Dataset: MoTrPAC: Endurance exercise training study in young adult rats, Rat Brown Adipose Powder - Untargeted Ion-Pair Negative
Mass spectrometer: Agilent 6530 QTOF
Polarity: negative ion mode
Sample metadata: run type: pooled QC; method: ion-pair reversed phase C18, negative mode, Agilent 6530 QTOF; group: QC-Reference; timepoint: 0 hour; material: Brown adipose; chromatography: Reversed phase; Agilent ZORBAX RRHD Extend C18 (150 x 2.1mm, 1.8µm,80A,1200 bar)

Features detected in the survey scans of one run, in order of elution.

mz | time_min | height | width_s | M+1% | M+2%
948.554 | 16.05 | 2.9e3 | 7 | 47 | -
942.602 | 16.05 | 2.8e3 | 6 | 75 | -
391.252 | 16.05 | 2.1e3 | 7 | - | -
923.864 | 16.05 | 1.9e3 | 8 | 84 | -
945.578 | 16.07 | 4.3e3 | 6 | 55 | 19
752.332 | 16.07 | 3.9e3 | 9 | 47 | -
398.176 | 16.07 | 2.6e3 | 7 | - | -
1138.821 | 16.07 | 2.6e3 | 5 | 65 | -
703.410 | 16.07 | 2.2e3 | 5 | - | -
414.358 | 16.07 | 1.9e3 | 7 | - | -
697.461 | 16.08 | 5.9e3 | 5 | 36 | -
700.435 | 16.08 | 5.7e3 | 5 | 34 | -
504.216 | 16.08 | 5.1e3 | 6 | 31 | -
893.680 | 16.08 | 5.0e3 | 5 | 57 | -
501.242 | 16.08 | 3.9e3 | 7 | - | -
507.191 | 16.08 | 3.6e3 | 7 | 36 | -
355.158 | 16.08 | 2.8e3 | 6 | - | -
510.167 | 16.08 | 2.2e3 | 7 | - | -
594.393 | 16.08 | 2.1e3 | 4 | - | -
782.439 | 16.08 | 1.8e3 | 4 | - | -
549.343 | 16.10 | 5.2e3 | 7 | 34 | -
630.389 | 16.10 | 2.5e3 | 7 | - | -
612.338 | 16.12 | 6.7e3 | 8 | 34 | -
611.368 | 16.12 | 4.4e3 | 6 | - | -
608.394 | 16.12 | 2.4e3 | 6 | - | -
641.473 | 16.13 | 4.0e3 | 4 | - | -
644.446 | 16.13 | 2.0e3 | 4 | - | -
854.627 | 16.17 | 2.8e3 | 5 | - | -
889.592 | 16.17 | 2.7e3 | 8 | 65 | -
62.990 | 16.17 | 2.2e3 | 8 | - | -
535.412 | 16.17 | 1.9e3 | 9 | - | -
886.614 | 16.18 | 3.5e3 | 8 | 78 | 31
685.520 | 16.18 | 2.8e3 | 4 | - | -
732.454 | 16.18 | 2.5e3 | 10 | 52 | -
498.245 | 16.18 | 2.2e3 | 5 | - | -
752.468 | 16.20 | 7.1e3 | 7 | 48 | -
717.505 | 16.20 | 6.4e3 | 5 | 45 | -
939.741 | 16.20 | 5.0e3 | 6 | 74 | 33
424.192 | 16.20 | 3.0e3 | 8 | - | -
720.481 | 16.20 | 2.8e3 | 5 | - | -
